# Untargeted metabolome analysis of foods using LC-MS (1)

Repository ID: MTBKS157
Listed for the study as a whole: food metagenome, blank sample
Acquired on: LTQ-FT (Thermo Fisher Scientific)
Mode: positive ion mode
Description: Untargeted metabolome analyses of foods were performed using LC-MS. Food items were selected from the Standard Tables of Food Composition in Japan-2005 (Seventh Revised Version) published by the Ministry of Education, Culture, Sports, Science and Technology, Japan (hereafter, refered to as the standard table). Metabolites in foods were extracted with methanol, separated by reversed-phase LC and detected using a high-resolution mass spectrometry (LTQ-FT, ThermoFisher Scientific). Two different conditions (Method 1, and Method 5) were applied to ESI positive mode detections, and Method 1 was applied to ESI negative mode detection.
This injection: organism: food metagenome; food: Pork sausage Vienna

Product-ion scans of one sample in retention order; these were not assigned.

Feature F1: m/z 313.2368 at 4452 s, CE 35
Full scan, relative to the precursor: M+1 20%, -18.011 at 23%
m/z 295.1622(100) 277.2496(38) 226.9502(11)

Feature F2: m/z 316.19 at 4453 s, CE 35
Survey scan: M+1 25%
m/z 231.0479(100) 230.1467(4) 213.0844(14) 203.1666(15) 189.1104(7) 181.1461(4) 171.0905(5) 137.0379(7)

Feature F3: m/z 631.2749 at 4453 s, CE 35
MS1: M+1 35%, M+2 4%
m/z 614.1411(81) 600.2744(100) 599.3657(8) 583.5158(4) 582.2701(74) 435.2121(7) 417.0682(11)

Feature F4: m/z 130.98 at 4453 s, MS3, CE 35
m/z 102.9455(100)

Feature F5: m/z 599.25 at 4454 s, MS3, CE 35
m/z 584.5153(10) 582.3409(28) 581.2637(100) 564.2722(74) 563.3145(69) 430.3102(73) 418.1183(7) 411.8909(8) 404.3086(6) 386.3396(7)

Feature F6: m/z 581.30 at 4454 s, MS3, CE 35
m/z 566.3484(13) 563.3893(100) 553.1699(8) 521.1797(8)

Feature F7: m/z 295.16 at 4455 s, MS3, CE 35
m/z 277.1994(100) 259.2319(11) 253.2422(6)

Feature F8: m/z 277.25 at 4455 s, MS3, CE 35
m/z 259.1925(100) 241.1844(5) 235.3539(7) 231.0760(27) 220.9618(6) 217.1558(8) 189.1846(16) 187.1942(9) 185.1374(6) 179.0452(14) 173.0639(9) 163.0638(16) 151.1586(13) 149.1401(44) 147.1109(5) 135.1104(13) 133.1335(8) 121.0867(9) 109.0228(7) 92.9093(6)

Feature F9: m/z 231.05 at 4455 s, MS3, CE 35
m/z 216.2197(8) 213.0992(100) 203.0476(61) 199.0693(13) 187.0785(5) 181.0003(32) 175.0865(16) 171.1068(10)

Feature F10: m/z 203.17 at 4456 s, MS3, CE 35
m/z 174.9511(41) 171.1265(100) 161.1004(4) 143.1537(19)

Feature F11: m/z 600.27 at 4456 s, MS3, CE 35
m/z 585.4467(32) 583.4974(7) 582.4138(66) 565.1313(54) 564.2542(9) 431.3171(100) 430.1030(13) 413.2731(31) 387.3784(12)

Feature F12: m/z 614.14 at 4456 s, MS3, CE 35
m/z 589.1183(5) 582.3868(100) 581.3539(6) 393.5378(9) 373.2228(6)

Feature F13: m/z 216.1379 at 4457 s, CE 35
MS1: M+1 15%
m/z 130.9155(100) 85.9671(16)

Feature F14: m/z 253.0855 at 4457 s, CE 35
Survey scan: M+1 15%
m/z 238.1057(15) 235.1042(14) 225.1469(18) 217.2434(8) 210.9784(7) 197.0729(25) 166.8400(6) 151.8970(14) 151.0607(100) 133.0817(5) 129.0497(6)

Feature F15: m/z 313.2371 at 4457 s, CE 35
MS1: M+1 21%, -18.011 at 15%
m/z 295.1212(100) 277.1696(39) 259.2329(6) 227.0776(14)

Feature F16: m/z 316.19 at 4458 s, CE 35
m/z 231.0248(100) 213.1089(11) 203.1048(18) 189.0001(11) 181.0322(5)

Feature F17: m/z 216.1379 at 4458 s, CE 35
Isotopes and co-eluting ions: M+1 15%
m/z 131.9368(100) 130.9131(67) 112.0792(5) 86.8633(8) 86.0180(19)

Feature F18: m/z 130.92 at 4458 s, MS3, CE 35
m/z 102.9816(100)

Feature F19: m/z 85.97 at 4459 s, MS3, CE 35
m/z 72.2407(100)

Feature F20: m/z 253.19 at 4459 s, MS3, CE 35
m/z 150.8536(100)

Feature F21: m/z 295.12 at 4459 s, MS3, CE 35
m/z 277.2603(100) 259.2828(12) 241.3163(11) 231.1660(5)

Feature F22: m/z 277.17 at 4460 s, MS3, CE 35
m/z 259.2289(100) 241.0423(63) 235.2633(14) 231.0820(10) 213.1149(12) 207.2717(7) 195.4020(20) 191.0585(8) 181.0955(8) 177.2657(8) 174.9227(7) 171.1142(8) 163.2729(27) 162.6010(14) 161.1053(14) 159.0273(24) 149.1069(27) 135.1009(46) 132.5914(9) 122.9224(11) 121.1694(7) 98.6603(7)

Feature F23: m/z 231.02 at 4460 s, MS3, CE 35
m/z 216.0080(8) 213.1031(100) 203.2206(52) 200.0606(7) 199.1519(5) 198.2479(4) 189.0506(6) 186.9938(10) 180.9983(26) 170.9120(5) 143.3398(4) 136.9129(4)

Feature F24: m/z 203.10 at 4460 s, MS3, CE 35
m/z 175.1303(37) 171.0373(100) 143.0090(26)

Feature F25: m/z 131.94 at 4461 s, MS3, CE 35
m/z 103.9844(100) 102.9509(21)

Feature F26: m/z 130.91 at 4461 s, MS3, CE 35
m/z 103.0183(100)

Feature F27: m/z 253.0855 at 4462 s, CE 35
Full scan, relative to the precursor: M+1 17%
m/z 238.0271(33) 235.2731(15) 225.1282(18) 217.0345(15) 211.0818(9) 197.1181(6) 183.0668(8) 179.0107(8) 167.1723(5) 151.9549(9) 151.0352(100) 141.1050(5) 129.0541(9)

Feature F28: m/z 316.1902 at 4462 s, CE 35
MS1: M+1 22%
m/z 231.1095(100) 213.0398(16) 203.0325(15) 189.0175(11) 171.0901(5) 136.9926(5)

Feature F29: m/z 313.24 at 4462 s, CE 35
m/z 295.1041(100) 277.3060(33) 226.9535(8)

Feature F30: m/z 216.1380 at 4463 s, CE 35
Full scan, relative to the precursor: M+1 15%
m/z 131.9683(100) 130.9355(70) 111.9643(8) 86.9727(10) 85.9516(18)

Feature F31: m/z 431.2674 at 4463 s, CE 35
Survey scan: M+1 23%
m/z 413.0595(12) 395.4792(8) 385.3872(11) 381.9119(9) 353.2412(5) 351.1187(5) 343.2872(9) 317.8116(17) 216.1135(100)

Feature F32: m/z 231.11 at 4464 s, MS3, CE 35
m/z 216.0446(7) 213.1538(100) 203.1085(58) 181.0462(30) 175.1878(6) 171.0320(7)

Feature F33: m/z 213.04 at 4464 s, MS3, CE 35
m/z 198.0627(7) 195.1755(11) 185.0511(7) 183.1549(10) 181.0781(100) 153.2176(6)

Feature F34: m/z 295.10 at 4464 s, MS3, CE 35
m/z 277.3196(100) 267.1171(4) 259.2026(9) 235.3840(4) 207.1495(5) 135.0801(5)

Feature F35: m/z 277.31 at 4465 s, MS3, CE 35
m/z 259.3695(82) 258.7504(8) 241.2223(100) 231.1821(29) 216.8806(7) 202.9911(19) 199.2635(45) 193.1059(17) 187.0237(23) 185.1062(25) 174.9192(21) 173.1388(15) 169.1602(15) 167.1406(7) 162.7906(25) 161.2444(55) 159.1593(8) 148.9158(60) 135.0195(81) 132.9922(11) 124.9064(8) 92.7894(14)

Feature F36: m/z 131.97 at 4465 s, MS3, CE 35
m/z 106.1233(5) 104.0238(100) 102.9457(13)

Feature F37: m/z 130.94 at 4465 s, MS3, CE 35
m/z 102.9888(100)

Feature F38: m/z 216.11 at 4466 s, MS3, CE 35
m/z 131.1266(100) 112.1751(8) 85.9158(39)

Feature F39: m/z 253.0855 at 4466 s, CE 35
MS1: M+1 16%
m/z 239.1830(9) 238.1122(30) 234.9743(25) 224.9382(24) 217.1228(7) 211.1571(7) 168.1043(4) 164.9940(6) 155.0432(7) 150.9902(100) 129.0344(10) 106.8714(5)

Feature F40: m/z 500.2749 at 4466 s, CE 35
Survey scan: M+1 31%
m/z 482.2376(10) 359.2555(100)

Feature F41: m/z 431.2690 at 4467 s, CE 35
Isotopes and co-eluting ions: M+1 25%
m/z 413.4172(5) 397.3300(8) 389.3426(11) 360.2213(6) 320.2147(5) 318.3698(7) 301.1761(4) 277.2954(7) 216.1301(100)

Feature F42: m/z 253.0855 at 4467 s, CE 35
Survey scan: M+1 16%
m/z 239.0280(11) 238.1501(26) 236.2068(25) 235.2831(12) 226.2412(14) 220.1755(5) 218.0398(14) 212.1625(12) 211.1627(10) 208.0654(4) 197.1741(8) 186.1501(4) 167.1327(7) 151.8969(31) 151.0155(100) 104.8537(6) 99.0166(7)

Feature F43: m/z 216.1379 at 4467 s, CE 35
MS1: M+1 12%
m/z 199.0951(5) 131.9533(100) 130.9470(49) 87.0565(7) 85.9122(17)

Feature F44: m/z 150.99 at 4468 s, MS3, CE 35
m/z 101.1249(100)

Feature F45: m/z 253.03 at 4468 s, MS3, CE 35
m/z 102.9043(100)

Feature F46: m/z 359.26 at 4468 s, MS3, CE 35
m/z 285.2646(10) 267.2362(100) 239.2480(11) 225.2412(27) 213.2744(17) 211.1834(12) 201.1491(55) 199.2016(23) 197.1998(33) 185.0952(23) 183.1468(10) 175.2527(17) 173.1244(17) 171.1447(12) 159.0599(38) 157.0620(28) 145.0416(17) 131.0497(23) 129.0528(31) 120.9345(13) 119.0910(14) 116.9136(14)

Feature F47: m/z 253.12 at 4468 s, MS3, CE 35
m/z 251.4695(30) 238.2617(29) 193.6882(66) 182.2145(100) 115.0975(39) 102.7789(24) 86.0838(33)

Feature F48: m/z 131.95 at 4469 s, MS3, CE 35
m/z 104.0324(100) 103.4054(35) 62.7996(5)

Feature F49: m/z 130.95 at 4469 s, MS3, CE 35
m/z 102.9855(100)

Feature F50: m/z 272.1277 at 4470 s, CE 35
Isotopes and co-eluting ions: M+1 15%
m/z 200.9875(100) 135.0036(4)

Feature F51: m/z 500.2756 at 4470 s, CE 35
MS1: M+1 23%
m/z 482.2583(9) 359.3520(100)

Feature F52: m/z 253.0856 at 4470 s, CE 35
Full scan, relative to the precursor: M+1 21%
m/z 238.1145(10) 236.1908(20) 227.0278(5) 226.1121(33) 217.9565(29) 211.2136(33) 209.9655(10) 206.1578(13) 205.2032(7) 198.1291(7) 192.0884(8) 190.2050(13) 183.8964(11) 179.1776(4) 152.9211(24) 151.8436(67) 151.0449(100) 145.9280(10) 140.8779(6) 118.9234(17) 114.0585(5) 109.1065(6)

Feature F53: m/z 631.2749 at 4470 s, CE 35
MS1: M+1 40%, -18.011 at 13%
m/z 614.2070(41) 613.4673(9) 600.2740(94) 599.2760(4) 582.2680(100) 435.2924(14) 434.4589(4) 417.2677(7)

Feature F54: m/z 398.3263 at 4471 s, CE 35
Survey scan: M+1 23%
m/z 381.2556(7) 380.3802(17) 369.3063(6) 362.7448(7) 354.3410(7) 352.4203(10) 339.3178(100) 307.3109(5) 297.3289(8) 283.2183(16) 269.1979(25) 260.7958(6) 255.2014(52) 244.7949(9) 241.1363(13) 237.2204(42) 230.0580(6) 227.0769(7) 177.1105(11) 163.1737(9) 157.1239(5) 153.0506(15)

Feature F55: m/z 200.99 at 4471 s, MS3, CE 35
m/z 172.9408(46) 171.0218(100) 159.0197(18) 142.9253(50) 114.9754(12)

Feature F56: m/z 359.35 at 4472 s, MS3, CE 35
m/z 285.3582(18) 267.3671(100) 225.2331(26) 213.1218(12) 211.2415(26) 201.1990(68) 199.2051(17) 197.0124(38) 185.1145(56) 173.0601(24) 171.1267(30) 169.0731(28) 158.9489(30) 157.0573(12) 155.2119(12) 147.1282(12) 145.1455(22) 132.9006(21) 130.9775(22) 129.0596(25) 119.0627(12) 117.0286(14)

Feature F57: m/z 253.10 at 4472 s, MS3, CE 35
m/z 175.9527(70) 150.9290(100)

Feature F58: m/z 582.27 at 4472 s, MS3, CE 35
m/z 567.2440(24) 564.3821(100) 563.2748(4) 538.3761(5) 522.2286(11)

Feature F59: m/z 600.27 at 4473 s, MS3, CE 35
m/z 585.4752(15) 582.4353(11) 431.2846(100) 430.4756(44) 413.3236(21) 248.6979(7)

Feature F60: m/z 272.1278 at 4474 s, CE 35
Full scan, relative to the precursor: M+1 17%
m/z 201.0049(100)

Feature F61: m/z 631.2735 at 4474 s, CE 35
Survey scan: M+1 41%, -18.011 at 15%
m/z 613.0965(52) 599.3336(96) 581.3224(100) 434.3177(14) 416.2927(15)

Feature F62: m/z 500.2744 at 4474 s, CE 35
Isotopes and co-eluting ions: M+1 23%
m/z 482.3341(7) 359.2374(100)

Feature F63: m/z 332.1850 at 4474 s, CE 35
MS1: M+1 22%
m/z 314.1591(100) 247.1593(12) 229.1129(32) 134.9975(27)
